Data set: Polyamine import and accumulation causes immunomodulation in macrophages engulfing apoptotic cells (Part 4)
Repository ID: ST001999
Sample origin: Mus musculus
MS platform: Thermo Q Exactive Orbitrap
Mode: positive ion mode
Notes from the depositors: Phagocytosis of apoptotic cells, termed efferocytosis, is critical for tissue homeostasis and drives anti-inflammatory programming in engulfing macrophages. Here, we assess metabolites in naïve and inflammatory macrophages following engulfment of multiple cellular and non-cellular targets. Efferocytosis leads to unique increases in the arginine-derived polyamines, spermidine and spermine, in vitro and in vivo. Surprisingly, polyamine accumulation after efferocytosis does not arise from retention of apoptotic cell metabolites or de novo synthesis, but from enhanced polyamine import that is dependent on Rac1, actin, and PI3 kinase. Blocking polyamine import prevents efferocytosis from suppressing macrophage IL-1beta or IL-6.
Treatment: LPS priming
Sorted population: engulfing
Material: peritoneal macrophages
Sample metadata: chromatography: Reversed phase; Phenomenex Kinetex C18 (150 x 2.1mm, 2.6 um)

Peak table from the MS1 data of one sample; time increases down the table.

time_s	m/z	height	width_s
43	266.775	2.4e5	4
43	578.722	1.7e5	3
43	122.060	1.6e5	72
43	326.731	1.5e5	3
43	263.915	1.4e5	2
43	110.060	1.1e5	74
43	344.843	6.4e5	4
43	498.781	2.7e5	4
43	244.896	2.6e5	5
43	206.820	2.2e5	5
43	558.886	2.0e5	3
43	280.091	1.3e5	3
43	114.066	1.2e5	4
43	404.846	6.1e5	4
43	440.823	3.3e5	3
43	462.805	2.7e5	4
43	184.073	2.1e5	3
43	500.927	1.9e5	5
43	290.802	1.9e5	3
43	500.778	1.8e5	3
43	189.888	1.6e5	4
43	250.079	1.5e5	2
43	264.910	1.4e5	3
43	133.080	1.2e5	2
43	442.820	1.2e5	2
44	278.880	8.6e5	4
44	502.823	4.0e5	2
44	442.969	3.7e5	4
44	228.097	3.2e5	3
44	98.061	2.2e5	76
44	187.126	1.4e5	57
44	560.781	1.2e5	1
44	562.927	1.1e5	1
44	620.886	9.6e4	1
44	171.149	1.1e6	77
44	360.882	8.0e5	2
44	284.163	4.0e5	3
44	480.841	3.7e5	2
44	420.987	3.1e5	2
44	268.820	2.6e5	5
44	398.838	2.4e5	3
44	270.817	1.8e5	4
44	256.898	1.8e5	2
44	600.800	1.7e5	1
44	210.127	1.7e5	65
44	136.062	1.5e5	2
44	540.946	1.5e5	2
44	352.802	1.4e5	2
44	189.123	1.3e5	3
44	96.045	1.2e5	15
44	121.053	1.1e5	4
44	117.074	1.1e5	4
44	292.799	1.1e5	3
44	578.819	1.0e5	1
44	251.888	6.3e5	9
44	338.901	5.1e5	3
44	100.989	3.6e5	7
44	458.859	2.9e5	2
44	84.058	2.8e5	9
44	330.820	2.3e5	5
44	330.072	2.0e5	1
44	163.053	1.7e5	2
44	167.042	1.6e5	10
44	120.066	1.4e5	9
44	126.055	1.2e5	62
44	166.072	9.5e4	1
44	241.216	8.7e4	53
44	126.022	7.7e4	3
45	258.109	1.2e6	4
45	268.103	3.2e5	1
45	182.103	1.8e5	1
45	392.820	1.6e5	5
45	121.040	1.1e5	2
45	119.090	9.9e4	36
45	133.061	9.5e4	2
45	205.081	9.2e4	3
45	158.154	8.1e4	13
45	301.028	7.1e4	2
45	148.042	1.4e6	2
45	261.036	4.2e5	3
45	89.060	1.8e5	70
45	414.176	1.3e5	2
45	250.139	8.7e4	2
45	227.200	8.4e4	58
45	103.051	1.4e6	77
45	315.079	6.1e5	2
45	128.071	5.3e5	67
45	114.055	5.0e5	69
45	136.076	4.9e5	73
45	146.027	4.4e5	3
45	160.097	3.9e5	65
45	166.053	3.6e5	3
45	118.050	2.9e5	77
45	146.081	2.7e5	72
45	144.102	2.1e5	70
45	196.961	2.1e5	5
45	253.885	1.9e5	8
45	226.128	1.9e5	3
45	145.049	1.5e5	4
45	272.861	1.3e5	7
45	316.993	1.3e5	2
45	147.031	1.1e5	10
45	414.970	1.1e5	1
45	348.069	1.1e5	5
45	134.045	9.4e4	4
45	490.797	8.8e4	4
45	89.080	7.6e4	6
45	249.107	7.5e4	2
45	101.079	6.7e4	4
45	235.092	6.5e4	1
45	104.046	5.8e4	9
46	198.097	1.1e6	4
46	102.055	1.0e6	66
46	293.097	9.9e5	1
46	132.066	6.5e5	64
46	144.982	5.5e5	4
46	127.087	3.1e5	76
46	146.980	2.7e5	3
46	180.086	2.4e5	3
46	370.838	2.3e5	4
46	110.522	2.2e5	3
46	75.045	1.6e5	6
46	218.942	1.0e5	5
46	126.091	1.0e5	21
46	132.048	8.5e4	60
46	228.232	8.2e4	61
46	127.112	8.1e4	60
46	307.997	7.9e4	2
46	144.138	5.3e4	5
46	197.117	5.2e4	17
46	107.071	3.8e5	71
46	112.076	2.5e5	75
46	468.815	9.0e4	4
46	84.045	1.0e6	65
46	332.932	5.8e5	6
46	313.888	4.8e5	7
46	111.092	3.6e5	9
46	411.864	1.9e5	4
46	142.086	1.8e5	66
46	389.883	1.6e5	6
46	200.007	1.2e5	8
46	99.014	1.1e5	4
46	209.987	9.8e4	14
46	354.866	8.8e4	6
46	226.959	8.4e4	4
46	354.914	8.4e4	5
46	446.833	8.1e4	4
46	289.910	8.0e4	5
46	181.999	7.1e4	6
46	216.939	6.6e4	6
46	304.929	6.5e4	2
46	293.944	6.4e4	6
46	452.842	6.2e4	2
46	153.077	5.3e4	3
47	156.984	7.3e5	16
47	70.066	7.0e5	72
47	213.982	6.1e5	23
47	198.010	3.4e5	8
47	116.011	3.0e5	8
47	158.981	2.2e5	15
47	348.856	2.1e5	6
47	297.916	2.1e5	6
47	173.916	1.7e5	12
47	114.074	1.3e5	26
47	141.066	1.2e5	70
47	214.942	1.2e5	8
47	245.944	1.0e5	8
47	373.910	9.9e4	5
47	232.961	8.5e4	10
47	164.070	8.0e4	57
47	147.983	6.7e4	5
47	716.023	6.6e4	2
47	186.112	6.4e4	3
47	160.116	6.4e4	30
47	117.102	3.3e5	7
47	237.913	7.7e4	7
47	175.090	6.8e4	5
47	117.955	4.9e4	1
47	130.086	7.1e5	76
47	186.930	2.6e5	11
47	210.009	2.1e5	10
47	215.979	1.7e5	14
47	713.065	1.3e5	5
47	260.010	1.1e5	8
47	227.911	1.1e5	8
47	711.068	1.0e5	5
47	247.979	9.7e4	5
47	225.955	9.3e4	6
47	183.995	7.6e4	5
47	349.053	7.2e4	5
47	203.862	7.2e4	8
47	718.021	7.0e4	4
47	138.495	6.5e4	5
47	206.820	6.4e4	3
47	147.113	6.0e4	5
47	430.860	5.9e4	3
47	156.065	5.4e4	3
47	178.086	5.0e4	7
48	234.956	1.3e6	11
48	75.056	1.1e6	65
